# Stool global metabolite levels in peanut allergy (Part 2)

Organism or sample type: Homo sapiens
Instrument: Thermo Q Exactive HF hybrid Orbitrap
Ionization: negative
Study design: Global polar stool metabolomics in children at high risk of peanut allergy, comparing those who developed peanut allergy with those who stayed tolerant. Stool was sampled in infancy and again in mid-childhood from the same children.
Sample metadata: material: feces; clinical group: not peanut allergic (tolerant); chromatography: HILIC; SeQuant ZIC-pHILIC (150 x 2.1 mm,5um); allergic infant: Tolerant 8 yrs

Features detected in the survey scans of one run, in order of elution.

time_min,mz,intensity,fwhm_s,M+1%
4.51,235.1083,6.5e4,35,-
4.51,185.0448,6.5e4,37,-
4.51,266.1032,5.0e4,38,-
4.51,285.0978,4.6e4,42,-
4.53,151.0229,1.5e5,19,-
4.53,115.0756,1.2e5,13,-
4.53,128.0836,1.1e5,6,-
4.53,189.0298,1.1e5,23,-
4.53,153.0317,1.1e5,13,-
4.53,239.0557,1.0e5,72,-
4.53,199.0802,9.8e4,15,-
4.53,305.1684,7.4e4,17,-
4.53,166.0499,6.7e4,18,-
4.53,91.0388,6.2e4,18,-
4.53,177.0551,5.8e4,13,-
4.53,199.1088,5.3e4,21,-
4.53,113.0348,5.1e4,13,-
4.53,203.0920,5.0e4,6,-
4.53,186.0765,4.9e4,24,-
4.53,611.3446,4.6e4,23,-
4.55,166.0811,1.2e5,24,-
4.55,129.0551,8.3e4,9,-
4.55,185.0924,6.8e4,31,-
4.55,123.9009,5.6e4,18,-
4.55,135.0723,5.1e4,11,-
4.55,92.0205,4.9e4,23,-
4.55,175.0066,4.5e4,21,-
4.57,297.1707,1.0e5,6,-
4.57,182.0452,9.4e4,6,-
4.57,133.0324,9.3e4,8,-
4.57,279.2325,6.2e4,10,-
4.57,143.0705,5.6e4,15,-
4.57,199.0759,5.1e4,14,-
4.57,105.9350,4.7e4,9,-
4.57,209.0451,4.5e4,24,-
4.59,101.0409,3.1e5,6,-
4.59,208.1277,1.1e5,13,-
4.59,127.0755,1.0e5,10,-
4.59,116.9337,6.7e4,9,-
4.59,111.0191,6.6e4,21,-
4.59,127.0392,5.5e4,20,-
4.59,150.5983,4.4e4,12,-
4.61,106.0401,2.2e5,13,-
4.61,151.0228,1.2e5,5,-
4.61,166.0505,5.1e4,32,-
4.63,101.0409,3.2e5,9,-
4.63,137.0238,1.4e5,14,-
4.63,304.0783,1.4e5,30,-
4.63,176.0347,1.1e5,30,-
4.63,116.9337,7.7e4,13,-
4.63,259.1297,7.4e4,50,-
4.63,177.0186,5.7e4,19,-
4.66,285.0726,1.7e5,30,-
4.66,143.1070,1.4e5,20,-
4.66,115.0756,1.1e5,5,-
4.66,189.0301,1.1e5,21,-
4.66,123.9014,8.0e4,18,-
4.66,74.9896,4.5e4,36,-
4.68,114.9354,1.8e5,14,-
4.68,257.0777,5.8e4,25,-
4.70,154.0866,1.0e5,7,-
4.70,143.0708,7.9e4,10,-
4.72,198.0403,2.9e5,28,9
4.72,189.0744,9.5e4,17,-
4.74,176.0375,8.0e4,10,-
4.74,116.0710,7.5e4,19,-
4.74,149.0455,4.7e4,13,-
4.77,88.0395,4.6e4,15,-
4.79,100.9846,2.6e5,24,-
4.79,152.9856,1.2e5,14,-
4.79,152.0822,9.7e4,20,-
4.79,236.0931,6.5e4,15,-
4.79,255.0444,4.7e4,31,-
4.79,172.6116,4.5e4,12,-
4.81,143.1070,1.3e5,16,-
4.81,154.0867,1.3e5,9,-
4.81,127.0757,1.0e5,16,-
4.81,143.0707,7.7e4,18,-
4.81,343.1986,7.1e4,59,-
4.81,233.1036,5.4e4,13,-
4.81,278.0666,5.4e4,29,-
4.81,282.0617,4.9e4,37,-
4.81,386.7182,4.7e4,21,-
4.81,181.0981,4.5e4,8,-
4.83,187.0606,1.9e5,37,-
4.83,127.0755,1.4e5,17,-
4.83,273.0615,1.3e5,34,-
4.83,115.0756,1.0e5,12,-
4.83,113.0235,9.0e4,16,-
4.83,130.0867,8.8e4,9,-
4.83,121.0754,8.5e4,20,-
4.83,160.0431,8.0e4,27,-
4.83,137.0238,7.4e4,11,-
4.83,159.0293,4.4e4,11,-
4.85,215.0556,1.8e5,46,-
4.85,458.1236,1.8e5,14,29
4.85,251.0230,1.7e5,28,-
4.85,117.0778,1.6e5,32,-
4.85,117.0313,1.3e5,35,-
4.85,199.0799,1.1e5,40,-
